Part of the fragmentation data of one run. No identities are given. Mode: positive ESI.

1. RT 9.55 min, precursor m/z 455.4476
175.0456 | 0.03
245.0569 | 0.06
257.0865 | 0.03
281.0491 | 0.03
283.0752 | 0.05
293.0177 | 0.09
295.0808 | 0.04
299.1421 | 0.03
309.0555 | 0.03
311.0969 | 0.38
312.0823 | 0.10
313.0981 | 0.08
317.0917 | 0.04
407.0909 | 0.03
409.1728 | 0.10
410.1300 | 0.03
419.1427 | 0.18
420.1786 | 0.05
425.1308 | 0.08
427.2440 | 0.04
437.1581 | 1.00
438.1660 | 0.21

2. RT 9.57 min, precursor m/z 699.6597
202.8968 | 0.03
244.9495 | 0.11
245.9015 | 0.06
250.0531 | 0.02
266.9262 | 0.04
438.1176 | 0.02
477.1141 | 0.02
486.1161 | 0.03
537.3665 | 0.02
546.7719 | 0.05
557.2716 | 0.05
568.3345 | 0.03
579.2576 | 0.02
609.3179 | 0.04
614.1469 | 0.03
639.3749 | 1.00
640.4064 | 0.56
641.2115 | 0.03
641.4138 | 0.02
671.4451 | 0.05
681.5542 | 0.06
686.2722 | 0.02

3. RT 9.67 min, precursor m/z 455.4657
173.0479 | 0.04
185.0162 | 0.04
191.1223 | 0.05
205.0316 | 0.04
245.0273 | 0.06
257.0034 | 0.04
283.1196 | 0.04
293.1063 | 0.10
295.0734 | 0.07
309.1608 | 0.04
311.0760 | 0.44
312.0245 | 0.07
313.0525 | 0.07
317.0508 | 0.05
407.0375 | 0.04
409.0880 | 0.09
419.1779 | 0.21
420.1871 | 0.07
425.1522 | 0.10
436.0800 | 0.03
437.1450 | 1.00
438.1422 | 0.23

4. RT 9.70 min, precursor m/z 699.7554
202.9728 | 0.05
244.8512 | 0.13
245.8888 | 0.04
477.1447 | 0.06
489.1159 | 0.04
511.1080 | 0.05
512.2404 | 0.04
558.4768 | 0.04
595.3152 | 0.04
599.3827 | 0.04
638.4094 | 0.06
639.3653 | 1.00
640.3771 | 0.44
641.3807 | 0.07
645.8344 | 0.06
658.0143 | 0.05
661.3979 | 0.04
665.4234 | 0.04
670.2417 | 0.05
671.4244 | 0.15
679.5448 | 0.05
680.5845 | 0.07

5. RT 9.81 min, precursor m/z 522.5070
168.9591 | 0.02
183.9475 | 0.79
185.0580 | 0.04
265.9906 | 0.02
298.2312 | 0.02
312.9282 | 0.02
314.9836 | 0.03
316.0412 | 0.02
338.9855 | 0.02
353.6780 | 0.02
361.0841 | 0.02
384.0561 | 0.03
385.1780 | 0.02
423.0530 | 0.02
475.1682 | 0.02
476.0822 | 0.02
502.1153 | 0.07
502.3332 | 0.03
502.7471 | 0.03
503.2064 | 0.05
504.2458 | 1.00
505.1847 | 0.30

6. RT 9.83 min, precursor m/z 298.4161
177.0412 | 0.04
179.9281 | 0.50
184.9280 | 0.32
199.0812 | 0.07
213.0689 | 0.81
236.9591 | 0.39
245.2070 | 0.04
247.1465 | 1.00
263.0112 | 0.02
278.2091 | 0.49
280.8033 | 0.85
282.1733 | 0.06

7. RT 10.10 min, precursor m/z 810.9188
247.1337 | 0.04
265.0220 | 0.05
273.1167 | 0.03
291.0959 | 0.20
292.0310 | 0.03
298.9318 | 0.06
309.0208 | 0.04
311.0689 | 0.03
335.0501 | 0.10
343.0164 | 0.03
353.0350 | 0.05
387.0234 | 0.03
397.0541 | 0.03
425.1000 | 0.03
441.0394 | 0.03
617.3331 | 0.04
667.3028 | 0.07
705.3970 | 0.04
749.4802 | 0.09
750.3956 | 0.03
793.4803 | 1.00
794.4006 | 0.32

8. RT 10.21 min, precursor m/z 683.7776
243.0031 | 0.15
243.9818 | 0.04
271.0714 | 0.08
286.9477 | 0.09
315.0058 | 0.05
330.9874 | 0.19
346.9853 | 0.05
375.0661 | 0.11
391.0595 | 0.05
419.0337 | 0.50
419.9827 | 0.05
435.0200 | 0.11
436.0418 | 0.06
437.0459 | 0.04
463.0925 | 0.11
557.1584 | 0.40
558.0677 | 0.08
597.2571 | 1.00
598.2547 | 0.32
599.3102 | 0.05
611.3583 | 0.07
626.3239 | 0.06

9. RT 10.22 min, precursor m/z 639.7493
215.0619 | 0.03
243.0080 | 0.08
257.0367 | 0.04
270.9869 | 0.15
286.9626 | 0.20
300.9623 | 0.04
303.0630 | 0.05
315.0369 | 0.10
347.0983 | 0.05
359.0087 | 0.03
375.0416 | 0.22
376.0479 | 0.05
391.0304 | 0.15
418.9896 | 0.11
513.1526 | 0.40
514.0664 | 0.11
553.2189 | 1.00
554.1742 | 0.36
555.1373 | 0.08
567.2201 | 0.08
581.2389 | 0.04
620.3277 | 0.06

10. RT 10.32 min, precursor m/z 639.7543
243.0074 | 0.15
257.0489 | 0.06
271.0698 | 0.19
273.0046 | 0.06
286.9761 | 0.26
301.0052 | 0.08
314.8857 | 0.05
330.9907 | 0.15
346.9733 | 0.14
359.0355 | 0.05
375.0067 | 0.38
390.9886 | 0.20
392.9824 | 0.06
418.9886 | 0.18
513.1291 | 0.88
514.0498 | 0.14
553.1680 | 1.00
554.2019 | 0.40
555.2397 | 0.07
567.1830 | 0.12
595.3276 | 0.07
620.3762 | 0.10

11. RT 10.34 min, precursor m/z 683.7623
242.9996 | 0.11
270.9608 | 0.13
286.9996 | 0.10
302.9954 | 0.05
314.9975 | 0.09
331.0645 | 0.24
391.0144 | 0.08
419.0442 | 0.36
420.1299 | 0.05
435.0390 | 0.22
447.0453 | 0.05
463.1102 | 0.20
464.0021 | 0.05
557.1902 | 0.70
558.1421 | 0.14
597.2565 | 1.00
598.2614 | 0.33
599.2902 | 0.08
611.1459 | 0.05
612.2617 | 0.05
664.0530 | 0.07
666.4819 | 0.07

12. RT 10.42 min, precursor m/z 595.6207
182.9850 | 0.10
198.9089 | 0.23
214.9427 | 0.14
227.1038 | 0.12
242.9877 | 0.28
257.0261 | 0.10
264.9282 | 0.09
271.0726 | 0.09
315.0755 | 0.14
331.0500 | 0.57
347.0019 | 0.24
375.0497 | 0.14
409.1147 | 0.10
469.0842 | 1.00
470.1220 | 0.09
509.1484 | 0.71
510.2054 | 0.19
511.1250 | 0.16
523.1775 | 0.15
540.0988 | 0.10
575.0017 | 0.11
576.2126 | 0.18

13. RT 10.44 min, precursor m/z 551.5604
198.9747 | 0.12
216.9959 | 0.09
243.0172 | 0.11
244.0198 | 0.06
271.0458 | 0.16
286.9575 | 0.30
302.9299 | 0.10
308.9473 | 0.07
309.8660 | 0.06
324.0373 | 0.11
326.2774 | 0.06
331.0378 | 0.13
374.1787 | 0.10
424.9799 | 1.00
425.9813 | 0.13
465.0492 | 0.49
466.0899 | 0.14
482.0531 | 0.07
508.2270 | 0.08
514.9580 | 0.12
532.2898 | 0.11
534.3160 | 0.08

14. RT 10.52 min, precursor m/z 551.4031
154.8654 | 0.36
156.0247 | 0.49
214.8974 | 0.32
233.2717 | 0.41
286.9351 | 0.77
302.8811 | 0.80
317.0063 | 0.45
323.7722 | 0.45
418.1314 | 0.37
424.9594 | 0.96
439.2242 | 0.79
452.8980 | 0.55
465.1296 | 1.00
466.0217 | 0.36
467.0169 | 0.52
476.2097 | 0.52
479.0309 | 0.61
487.2410 | 0.31
504.3038 | 0.33
506.1133 | 0.59
531.2615 | 0.46
532.1917 | 0.99

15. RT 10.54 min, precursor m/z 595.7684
293.0843 | 0.34
303.7577 | 0.48
331.1868 | 0.27
333.9849 | 0.23
347.8655 | 0.28
374.9752 | 0.30
469.0414 | 0.85
470.0396 | 0.24
483.2718 | 0.30
509.1300 | 1.00
509.8950 | 0.33
510.0402 | 0.25
511.9204 | 0.68
550.1812 | 0.35
551.2247 | 0.27
554.0849 | 0.33
567.1738 | 0.23
576.0730 | 0.68
577.2307 | 0.45
577.4548 | 0.25
578.3911 | 0.26
594.1857 | 0.25

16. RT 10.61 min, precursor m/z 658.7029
281.9886 | 0.04
285.0733 | 0.04
374.0649 | 0.02
411.9817 | 0.01
507.7069 | 0.03
556.9292 | 0.01
566.2900 | 0.03
582.4323 | 0.03
583.3754 | 0.02
583.7675 | 0.01
584.3109 | 0.73
585.3129 | 0.24
610.2562 | 0.06
610.5850 | 0.02
630.9323 | 0.02
638.3883 | 0.13
639.3003 | 0.04
639.7001 | 0.06
640.3172 | 1.00
640.8091 | 0.04
641.3071 | 0.39
657.0295 | 0.01

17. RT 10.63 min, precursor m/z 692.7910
261.1080 | 0.08
305.1454 | 0.10
416.0433 | 0.09
434.0209 | 0.19
451.1874 | 0.28
470.1158 | 0.11
482.0569 | 1.00
483.0333 | 0.25
501.2134 | 0.19
511.1572 | 0.13
529.2030 | 0.46
530.1987 | 0.11
535.2389 | 0.14
549.5020 | 0.12
618.5551 | 0.12
631.3062 | 0.10
644.3203 | 0.31
673.1591 | 0.10
674.2463 | 0.09
675.4276 | 0.91
676.2427 | 0.10
676.5063 | 0.13

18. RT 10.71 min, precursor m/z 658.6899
271.0222 | 0.17
311.0144 | 0.27
315.0970 | 0.19
405.6778 | 0.16
441.9788 | 0.23
446.9309 | 0.15
450.2405 | 0.19
489.0845 | 0.18
529.8970 | 0.19
533.2097 | 0.16
555.9915 | 0.17
577.0700 | 0.19
584.1876 | 0.79
613.3970 | 0.17
633.6784 | 0.22
638.3845 | 0.67
639.5875 | 0.18
640.1444 | 0.57
640.3300 | 0.53
641.1140 | 0.50
641.4137 | 1.00
642.3892 | 0.21

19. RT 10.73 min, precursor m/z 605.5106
238.9524 | 0.16
282.9648 | 0.12
305.0719 | 0.14
306.1781 | 0.11
447.0040 | 0.11
458.9591 | 0.11
489.0219 | 0.13
521.0155 | 0.15
521.9004 | 0.14
522.3482 | 0.13
523.0209 | 0.14
543.2703 | 0.12
544.1519 | 0.21
548.2496 | 0.12
585.1302 | 0.19
586.0960 | 0.10
586.7721 | 0.13
587.2349 | 1.00
587.4285 | 0.22
587.6828 | 0.16
588.2407 | 0.43
589.4437 | 0.24

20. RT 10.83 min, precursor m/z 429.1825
143.0478 | 0.24
144.9537 | 0.18
184.2095 | 0.22
238.9905 | 0.14
270.9905 | 0.14
272.1922 | 0.30
296.8344 | 0.17
302.8032 | 0.22
311.1127 | 0.67
324.0883 | 0.43
346.9911 | 0.39
350.9278 | 0.24
352.1820 | 0.14
360.4300 | 0.26
366.0213 | 0.14
383.1214 | 0.24
384.9905 | 0.32
386.9427 | 0.26
409.1994 | 1.00
410.0250 | 0.25
411.0659 | 0.29
426.2716 | 0.18

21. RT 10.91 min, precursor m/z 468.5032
311.1490 | 0.12
312.1935 | 0.14
313.3902 | 0.12
326.1880 | 0.09
327.1604 | 0.08
328.1783 | 0.14
340.9594 | 0.11
354.8577 | 0.35
368.2273 | 1.00
369.1507 | 0.12
370.1487 | 0.15
412.0530 | 0.11
420.9265 | 0.08
421.1364 | 0.17
424.2093 | 0.08
444.4916 | 0.14
448.1459 | 0.14
449.0311 | 0.08
449.2140 | 0.14
450.1586 | 0.17
451.1257 | 0.17
452.3343 | 0.11

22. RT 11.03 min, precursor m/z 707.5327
257.1469 | 0.41
351.8350 | 0.49
399.0217 | 0.39
408.0276 | 0.39
446.8763 | 0.57
467.0117 | 0.98
481.0285 | 0.46
525.2664 | 0.87
553.2096 | 0.42
559.0845 | 0.37
578.9904 | 0.71
587.3218 | 0.42
622.6783 | 0.40
623.3540 | 0.46
624.0466 | 0.93
625.1810 | 0.80
635.8343 | 0.61
645.0846 | 0.64
651.0220 | 0.40
687.3943 | 0.85
689.1510 | 0.67
689.4186 | 1.00

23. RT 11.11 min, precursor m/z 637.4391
203.0274 | 0.41
258.9972 | 1.00
260.0592 | 0.17
264.8661 | 0.15
329.1158 | 0.10
337.1465 | 0.12
385.1519 | 0.11
493.0934 | 0.16
524.2735 | 0.10
537.0847 | 0.11
537.8342 | 0.10
538.9594 | 0.13
539.2765 | 0.13
552.9554 | 0.26
553.2970 | 0.19
555.9341 | 0.17
568.8657 | 0.13
581.1595 | 0.12
588.1432 | 0.11
617.4529 | 0.28
618.3092 | 0.16
634.8035 | 0.11

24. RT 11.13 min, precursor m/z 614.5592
296.0790 | 0.10
332.9883 | 0.13
339.0841 | 0.10
353.0529 | 0.10
370.9745 | 0.21
415.0420 | 1.00
416.0253 | 0.13
450.1934 | 0.09
481.0223 | 0.11
521.3031 | 0.15
529.9918 | 0.26
531.0321 | 0.41
532.0524 | 0.22
532.9797 | 0.13
545.1470 | 0.10
568.1741 | 0.13
572.3035 | 0.10
579.0916 | 0.12
594.3828 | 0.11
597.1624 | 0.50
597.5345 | 0.17
597.9958 | 0.14

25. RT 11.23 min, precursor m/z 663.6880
335.9873 | 0.43
354.9279 | 0.18
391.0155 | 0.19
470.3656 | 0.32
481.2545 | 0.21
489.2656 | 0.23
495.1402 | 0.59
499.0228 | 0.25
523.3692 | 0.40
543.3811 | 0.90
544.4016 | 0.41
551.2896 | 1.00
552.1892 | 0.43
601.7739 | 0.21
607.3593 | 0.90
608.2225 | 0.55
612.2173 | 0.22
643.0617 | 0.20
644.3278 | 0.34
645.2328 | 0.24
645.6605 | 0.18
661.7224 | 0.19

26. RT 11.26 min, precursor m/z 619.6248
282.9993 | 0.01
408.2001 | 0.01
419.0164 | 0.01
451.1133 | 0.01
455.1574 | 0.01
480.1158 | 0.02
499.2504 | 1.00
500.2283 | 0.25
501.2485 | 0.07
506.2108 | 0.01
531.0249 | 0.01
534.9841 | 0.01
537.1921 | 0.02
538.1515 | 0.01
539.3291 | 0.11
581.3188 | 0.01
601.3411 | 0.02

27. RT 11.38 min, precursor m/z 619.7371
207.8488 | 0.04
349.9470 | 0.03
366.9770 | 0.04
383.0379 | 0.05
388.9984 | 0.03
404.0219 | 0.04
449.0847 | 0.04
499.2299 | 1.00
500.2373 | 0.28
503.9542 | 0.03
535.0285 | 0.06
537.1744 | 0.08
539.2684 | 0.06
540.4207 | 0.04
543.1915 | 0.07
544.2141 | 0.09
545.2220 | 0.04
561.0618 | 0.06
574.3340 | 0.04
599.3132 | 0.38
600.2371 | 0.20
601.2590 | 0.11

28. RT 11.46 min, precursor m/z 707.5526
259.9594 | 0.03
322.8590 | 0.03
401.9296 | 0.03
445.0316 | 0.03
480.3032 | 0.03
539.2734 | 0.04
559.9895 | 0.04
572.5529 | 0.02
583.1158 | 0.04
587.3307 | 1.00
588.3627 | 0.38
589.3297 | 0.13
593.8346 | 0.03
622.9288 | 0.02
626.5565 | 0.03
627.3037 | 0.03
628.2094 | 0.02
630.1780 | 0.03
645.6779 | 0.02
687.4815 | 0.03
688.3952 | 0.06
689.4763 | 0.06

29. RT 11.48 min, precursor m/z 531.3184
209.9908 | 0.08
270.9905 | 0.07
277.1467 | 0.07
360.0530 | 0.12
362.0851 | 0.07
365.0216 | 0.09
367.0467 | 0.13
397.0536 | 0.08
400.1469 | 0.10
447.5002 | 0.10
449.0847 | 1.00
450.0503 | 0.38
451.9910 | 0.09
471.0871 | 0.17
473.1239 | 0.06
499.1460 | 0.09
510.9904 | 0.09
511.2451 | 0.11
513.1627 | 0.12
514.2405 | 0.13
515.0541 | 0.08
520.6343 | 0.08

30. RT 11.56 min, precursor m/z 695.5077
394.8765 | 0.57
418.8661 | 0.59
434.8041 | 0.45
444.4261 | 0.57
479.0861 | 0.43
594.8339 | 0.46
610.9106 | 0.87
611.2971 | 0.90
612.3149 | 0.42
613.0182 | 0.51
614.3665 | 0.83
647.4752 | 0.48
648.4322 | 0.53
648.7164 | 0.43
658.8975 | 0.46
660.3073 | 0.57
675.8862 | 0.78
676.3126 | 1.00
677.4417 | 0.54
678.3640 | 0.67
685.7098 | 0.55
693.4250 | 0.93

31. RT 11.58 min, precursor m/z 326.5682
184.0409 | 0.23
186.1840 | 1.00
187.1107 | 0.02
213.0200 | 0.04
251.9285 | 0.08
307.3015 | 0.06
323.9272 | 0.04

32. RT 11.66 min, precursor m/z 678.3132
329.0188 | 0.88
377.1899 | 0.18
395.0434 | 0.16
461.0820 | 0.21
461.9205 | 0.27
462.9272 | 0.77
481.0823 | 0.25
537.2034 | 0.17
549.2489 | 0.37
557.3944 | 0.22
578.8978 | 0.33
579.1078 | 0.30
581.1589 | 0.19
594.1400 | 0.42
595.0442 | 0.46
595.9515 | 0.21
597.1941 | 1.00
598.2368 | 0.26
619.2573 | 0.20
659.3165 | 0.50
660.3665 | 0.18
661.4328 | 0.43

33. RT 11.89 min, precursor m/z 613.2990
183.9598 | 0.18
306.9120 | 0.17
370.9592 | 0.17
425.9525 | 0.12
431.1469 | 0.14
443.0529 | 0.13
531.0093 | 0.36
532.1769 | 1.00
533.1008 | 0.26
534.1065 | 0.13
550.2750 | 0.13
552.2794 | 0.14
555.1093 | 0.14
557.1185 | 0.16
567.3671 | 0.50
568.3046 | 0.19
569.9307 | 0.19
575.0938 | 0.12
577.4152 | 0.28
593.2474 | 0.41
594.3286 | 0.34
595.4185 | 0.13

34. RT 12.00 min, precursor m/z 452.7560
170.0647 | 0.01
172.1316 | 0.06
184.1626 | 0.07
310.2500 | 0.12
310.3870 | 0.02
311.3338 | 0.02
312.2257 | 1.00
313.2350 | 0.22
435.1497 | 0.04

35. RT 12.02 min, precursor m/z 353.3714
147.9591 | 0.73
155.8958 | 0.46
277.1145 | 0.20
335.0052 | 1.00

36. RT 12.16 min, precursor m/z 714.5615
310.0161 | 0.04
313.0532 | 0.05
366.0131 | 0.03
438.0863 | 0.03
622.3598 | 0.07
623.0952 | 0.03
632.2392 | 0.03
638.4126 | 0.06
640.3972 | 0.70
641.0007 | 0.05
641.4403 | 0.16
656.2336 | 0.03
667.2988 | 0.05
676.2482 | 0.03
694.3971 | 0.15
695.1498 | 0.04
695.3758 | 0.07
695.7073 | 0.05
696.3896 | 1.00
697.0074 | 0.04
697.3082 | 0.11
697.4947 | 0.14

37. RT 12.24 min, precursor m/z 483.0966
185.1467 | 0.19
218.1469 | 0.25
226.8994 | 1.00
244.1783 | 0.23
256.1302 | 0.22
258.9906 | 0.28
283.0519 | 0.38
308.8658 | 0.16
337.0632 | 0.19
355.0892 | 0.32
357.0632 | 0.74
383.0543 | 0.20
396.0531 | 0.14
407.0999 | 0.31
409.2119 | 0.29
438.2094 | 0.18
439.1731 | 0.23
461.0529 | 0.16
463.1702 | 0.24
463.7451 | 0.17
464.7219 | 0.16
465.1839 | 0.28

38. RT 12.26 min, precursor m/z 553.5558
211.0662 | 0.39
287.0216 | 0.26
309.1136 | 0.37
324.1453 | 0.29
330.9280 | 0.24
352.9279 | 0.25
390.0863 | 0.24
418.9374 | 0.76
419.4912 | 0.36
419.9066 | 0.33
425.1804 | 0.27
441.1785 | 0.28
465.0261 | 0.25
470.9357 | 0.28
494.0846 | 0.31
508.2129 | 0.24
526.2404 | 0.34
533.3536 | 0.46
534.3933 | 0.60
535.2242 | 0.28
537.2701 | 1.00
551.1157 | 0.27

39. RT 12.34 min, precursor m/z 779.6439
479.0856 | 0.38
533.1482 | 0.35
569.3038 | 0.35
576.4280 | 0.36
596.0562 | 0.56
621.4938 | 0.37
644.4280 | 0.37
659.1898 | 0.37
695.9838 | 1.00
697.1907 | 0.41
717.5464 | 0.38
719.5681 | 0.41
724.4413 | 0.45
732.4391 | 0.46
733.3955 | 0.42
733.5670 | 0.39
734.1518 | 0.36
735.4749 | 0.50
737.4772 | 0.38
758.9608 | 0.36
760.4337 | 0.36
762.1926 | 0.43

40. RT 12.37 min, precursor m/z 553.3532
300.9421 | 0.36
327.0117 | 0.46
397.6855 | 0.22
401.1426 | 0.35
419.0436 | 0.38
469.0271 | 0.57
471.0542 | 1.00
471.8968 | 0.22
491.2233 | 0.26
495.0764 | 0.51
505.0613 | 0.23
505.5613 | 0.28
506.0250 | 0.32
507.6501 | 0.29
512.9774 | 0.22
520.1488 | 0.26
526.4309 | 0.23
531.2282 | 0.25
531.6169 | 0.42
533.4370 | 0.41
535.0657 | 0.63
537.2716 | 0.48

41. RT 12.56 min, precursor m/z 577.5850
306.9220 | 0.16
362.8620 | 0.21
406.0466 | 0.18
420.2505 | 0.25
433.1267 | 0.30
446.0652 | 0.23
447.1053 | 0.20
449.0921 | 0.15
458.9758 | 0.35
493.1171 | 0.54
494.1018 | 0.22
494.4310 | 0.16
495.1129 | 1.00
496.0869 | 0.33
501.2330 | 0.19
515.2516 | 0.25
531.0981 | 0.19
557.4637 | 0.20
558.2999 | 0.78
559.2522 | 0.80
560.2539 | 0.31
575.2775 | 0.30

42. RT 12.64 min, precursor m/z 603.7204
265.0531 | 0.46
296.0025 | 0.84
371.1466 | 0.40
383.9904 | 0.44
423.1299 | 0.52
439.1563 | 0.68
441.1350 | 0.78
450.1157 | 0.67
463.1662 | 0.58
469.1469 | 0.35
519.9237 | 0.52
521.1533 | 0.83
535.7722 | 0.51
539.4640 | 0.34
540.1855 | 0.50
545.4609 | 0.46
557.0066 | 1.00
580.1400 | 0.46
583.2990 | 0.45
583.5259 | 0.72
585.3384 | 0.56
601.2979 | 0.40

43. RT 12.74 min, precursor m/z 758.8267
306.8031 | 0.30
352.1958 | 0.29
445.1760 | 0.26
491.8970 | 0.30
501.2257 | 1.00
503.2679 | 0.39
507.0923 | 0.31
542.9832 | 0.40
545.0530 | 0.27
597.3972 | 0.35
628.4741 | 0.27
674.3318 | 0.51
674.9722 | 0.36
675.9257 | 0.51
699.6841 | 0.26
715.4908 | 0.27
723.3074 | 0.64
727.4909 | 0.41
738.5969 | 0.32
739.3907 | 0.31
741.3076 | 0.26
756.5784 | 0.52

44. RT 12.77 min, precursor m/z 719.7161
264.9286 | 0.22
265.9597 | 0.17
297.8655 | 0.15
378.0848 | 0.15
420.2228 | 0.15
433.1396 | 0.19
461.0199 | 0.24
462.2224 | 0.37
537.2553 | 0.15
545.2906 | 0.17
557.2130 | 0.14
575.3715 | 0.15
576.4004 | 1.00
577.4863 | 0.97
615.1474 | 0.18
637.0968 | 0.48
645.4551 | 0.34
652.3807 | 0.25
674.4642 | 0.27
685.1824 | 0.24
687.2632 | 0.22
700.5381 | 0.46

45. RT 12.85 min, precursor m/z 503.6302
202.8968 | 0.07
207.9906 | 0.07
212.8427 | 0.13
238.8048 | 0.08
256.1469 | 0.06
339.0110 | 0.44
339.9979 | 0.08
340.9618 | 0.12
341.1561 | 0.08
360.9281 | 0.06
388.0845 | 0.06
393.3673 | 0.05
420.6704 | 0.09
421.0115 | 1.00
422.0125 | 0.27
422.9008 | 0.05
423.1185 | 0.15
457.1583 | 0.05
463.3652 | 0.05
471.2099 | 0.09
485.1081 | 0.06
486.3268 | 0.06

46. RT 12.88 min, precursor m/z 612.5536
204.0219 | 0.29
264.9592 | 0.29
296.0978 | 0.28
319.8967 | 0.28
323.2094 | 0.36
375.1917 | 0.45
384.0218 | 0.57
411.7795 | 0.38
416.1061 | 0.45
468.3343 | 0.28
528.0771 | 0.37
530.6056 | 0.35
531.1303 | 1.00
537.3346 | 0.39
544.0519 | 0.35
556.0842 | 0.52
567.2696 | 0.32
568.3403 | 0.29
575.2689 | 0.33
592.1372 | 0.43
592.4839 | 0.68
593.4441 | 0.60

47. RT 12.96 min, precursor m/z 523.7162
166.9597 | 0.32
176.9593 | 0.30
188.9850 | 0.50
211.0109 | 0.40
220.8354 | 0.44
254.9906 | 0.47
257.0737 | 0.49
283.1023 | 0.59
301.2233 | 0.57
338.9443 | 1.00
348.9328 | 0.35
351.9904 | 0.29
405.1369 | 0.76
406.9595 | 0.48
418.2407 | 0.36
451.1553 | 0.66
463.0496 | 0.61
463.2790 | 0.38
464.0354 | 0.32
501.0599 | 0.36
503.4907 | 0.31
507.2031 | 0.53

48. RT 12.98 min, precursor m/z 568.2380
240.9324 | 0.02
253.9903 | 0.02
267.1504 | 0.02
285.2214 | 0.01
341.1913 | 0.66
342.1821 | 0.17
343.2347 | 0.03
359.0967 | 0.05
360.0721 | 0.02
386.1481 | 0.05
387.1195 | 1.00
388.0956 | 0.45
389.0835 | 0.07
414.9948 | 0.05
435.0049 | 0.01
479.2459 | 0.01
491.2407 | 0.01
507.1413 | 0.06
508.1473 | 0.01
509.1765 | 0.04
550.4155 | 0.01
551.2156 | 0.01

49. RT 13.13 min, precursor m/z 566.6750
240.8685 | 0.03
255.0352 | 0.03
341.1859 | 0.83
342.1953 | 0.16
359.1889 | 0.04
360.2968 | 0.03
385.9998 | 0.03
387.1136 | 1.00
388.0711 | 0.55
414.2141 | 0.04
415.0412 | 0.09
416.0503 | 0.04
416.9365 | 0.03
433.0554 | 0.04
434.0681 | 0.04
491.0638 | 0.04
493.5551 | 0.03
507.1556 | 0.08
509.2057 | 0.06
510.2604 | 0.04
519.3351 | 0.04
521.2583 | 0.03

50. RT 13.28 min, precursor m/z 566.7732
283.2578 | 0.58
284.1871 | 1.00
307.0536 | 0.15
309.9241 | 0.25
310.8931 | 0.33
311.1588 | 0.45
311.9530 | 0.14
312.1839 | 0.26
341.1118 | 0.18
353.0444 | 0.15
387.0745 | 0.24
434.1754 | 0.16
470.9310 | 0.17
493.0726 | 0.48
507.0073 | 0.17
522.1949 | 0.17
529.2940 | 0.21
532.2821 | 0.34
547.3730 | 0.28
548.4482 | 0.35
549.4338 | 0.43
550.3246 | 0.18

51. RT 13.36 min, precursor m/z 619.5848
298.9906 | 0.25
309.2310 | 0.67
320.1372 | 0.84
320.9573 | 0.20
321.2072 | 0.21
322.1469 | 0.20
337.1817 | 0.46
337.3486 | 0.40
418.9800 | 0.59
420.0128 | 0.37
460.9826 | 0.28
485.1154 | 1.00
535.1985 | 0.37
536.1006 | 0.25
537.2662 | 0.53
551.1276 | 0.22
570.3907 | 0.22
581.3605 | 0.34
584.2815 | 0.21
599.3857 | 0.37
603.2858 | 0.28
617.3582 | 0.38

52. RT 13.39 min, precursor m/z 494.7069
180.8746 | 0.12
205.0844 | 0.15
226.9930 | 0.15
242.8967 | 0.14
268.2006 | 0.28
270.1194 | 0.28
270.2944 | 0.24
308.8350 | 0.19
323.0846 | 0.15
367.0569 | 0.22
381.0527 | 0.14
383.0705 | 0.33
411.0309 | 0.30
413.8654 | 0.18
419.4923 | 0.12
435.0545 | 0.13
439.0849 | 0.21
460.1467 | 0.15
462.2084 | 0.12
477.0283 | 0.31
477.2247 | 0.40
478.2288 | 1.00

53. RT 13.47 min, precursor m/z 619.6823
221.0220 | 0.28
276.8973 | 0.23
309.1407 | 0.54
319.1765 | 0.27
320.1098 | 0.75
321.1240 | 0.34
447.1202 | 0.22
463.1646 | 0.36
489.2000 | 0.31
506.0947 | 0.37
529.1686 | 0.28
535.2556 | 0.53
537.1532 | 1.00
538.3449 | 0.47
581.3531 | 0.23
582.4628 | 0.32
599.4939 | 0.72
600.2721 | 0.66
603.2592 | 0.69
608.5961 | 0.24
611.2719 | 0.32
617.4542 | 0.86

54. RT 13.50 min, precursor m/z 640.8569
233.2723 | 0.08
253.8979 | 0.22
256.2001 | 0.13
283.1059 | 1.00
284.2120 | 0.16
286.9781 | 0.08
355.9906 | 0.07
472.4595 | 0.07
511.3132 | 0.11
523.3508 | 0.08
527.2060 | 0.15
555.0023 | 0.11
557.3032 | 0.07
558.8554 | 0.10
579.3497 | 0.08
583.4845 | 0.08
593.5185 | 0.14
597.3984 | 0.12
604.3455 | 0.17
620.5802 | 0.15
621.3666 | 0.08
638.5799 | 0.25

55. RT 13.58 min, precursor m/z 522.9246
224.8687 | 0.03
263.0227 | 0.04
268.0853 | 0.03
269.3343 | 0.03
270.2197 | 0.90
271.0257 | 0.08
271.2243 | 0.06
272.1317 | 0.02
296.2081 | 0.08
298.2469 | 1.00
299.1818 | 0.34
300.1409 | 0.05
315.0229 | 0.03
349.0900 | 0.03
386.9284 | 0.03
440.9515 | 0.02
448.2716 | 0.02
477.2907 | 0.05
485.4597 | 0.02
486.8421 | 0.02
503.2903 | 0.02
505.1731 | 0.03

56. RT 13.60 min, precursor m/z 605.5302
321.0208 | 0.19
377.0716 | 0.28
405.9622 | 0.16
433.1234 | 0.30
447.1529 | 1.00
448.3424 | 0.14
462.9933 | 0.16
473.2191 | 0.50
474.2324 | 0.45
475.1604 | 0.52
485.0657 | 0.29
487.0462 | 0.23
516.8300 | 0.17
518.2907 | 0.15
523.1831 | 0.67
524.1196 | 0.14
542.3297 | 0.17
548.5900 | 0.17
580.8034 | 0.21
585.4741 | 0.23
588.4467 | 0.27
603.4746 | 0.20

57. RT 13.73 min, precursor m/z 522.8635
167.9905 | 0.20
188.8654 | 0.15
200.8657 | 0.15
254.1158 | 0.13
268.1172 | 0.13
270.1774 | 0.61
298.2595 | 1.00
298.6906 | 0.14
299.2163 | 0.22
315.0844 | 0.58
391.4613 | 0.15
422.1266 | 0.20
426.0532 | 0.20
438.8727 | 0.12
440.9582 | 0.27
462.1781 | 0.18
477.0615 | 0.20
477.3652 | 0.45
500.0890 | 0.21
503.2409 | 0.35
504.2032 | 0.18
505.3428 | 0.15

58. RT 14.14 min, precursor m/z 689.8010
330.9612 | 0.21
391.0410 | 0.27
431.0920 | 0.28
437.1110 | 0.37
451.1779 | 0.19
505.2344 | 0.36
515.2515 | 1.00
577.2741 | 0.26
598.4592 | 0.33
599.3608 | 0.21
606.4238 | 0.34
619.4435 | 0.52
620.4221 | 0.37
621.4421 | 0.30
641.3876 | 0.27
645.4220 | 0.89
651.3894 | 0.77
669.3070 | 0.31
670.1749 | 0.24
670.4355 | 0.20
672.5468 | 0.28
687.4900 | 0.63

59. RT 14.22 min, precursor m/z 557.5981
188.0849 | 0.13
299.1154 | 0.30
304.8965 | 0.13
320.0710 | 0.34
326.8346 | 0.20
349.0843 | 0.12
371.0875 | 0.30
427.1782 | 0.29
431.0395 | 0.23
435.2093 | 0.17
454.8351 | 0.15
471.0529 | 0.14
472.2400 | 0.49
473.0846 | 0.20
474.9616 | 1.00
513.4396 | 0.20
537.3026 | 0.16
538.0218 | 0.25
538.3914 | 0.22
538.8069 | 0.27
539.3270 | 0.63
540.3523 | 0.17

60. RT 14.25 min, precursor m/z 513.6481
169.1158 | 0.20
178.8934 | 0.17
238.9280 | 0.29
256.0587 | 0.79
261.9591 | 0.38
327.1030 | 0.68
339.0219 | 0.15
343.3652 | 0.24
344.9278 | 0.20
347.0839 | 0.22
378.2403 | 0.15
381.3932 | 0.22
394.1483 | 0.17
405.2094 | 0.20
411.0218 | 0.31
418.3980 | 1.00
443.2404 | 0.30
479.1473 | 0.19
494.1902 | 0.45
495.2437 | 0.32
496.1786 | 0.36
511.3653 | 0.26

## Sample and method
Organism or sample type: Fungi
Instrument: amaZon X
Preparation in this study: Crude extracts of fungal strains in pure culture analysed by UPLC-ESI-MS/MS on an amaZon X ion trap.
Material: crude extract of pure fungal culture
Setting: root endosphere isolate
Method: UPLC-ESI-MS/MS, amaZon X
Dataset: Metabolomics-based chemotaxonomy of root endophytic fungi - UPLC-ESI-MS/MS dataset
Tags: Endophytes, Fungi
MassIVE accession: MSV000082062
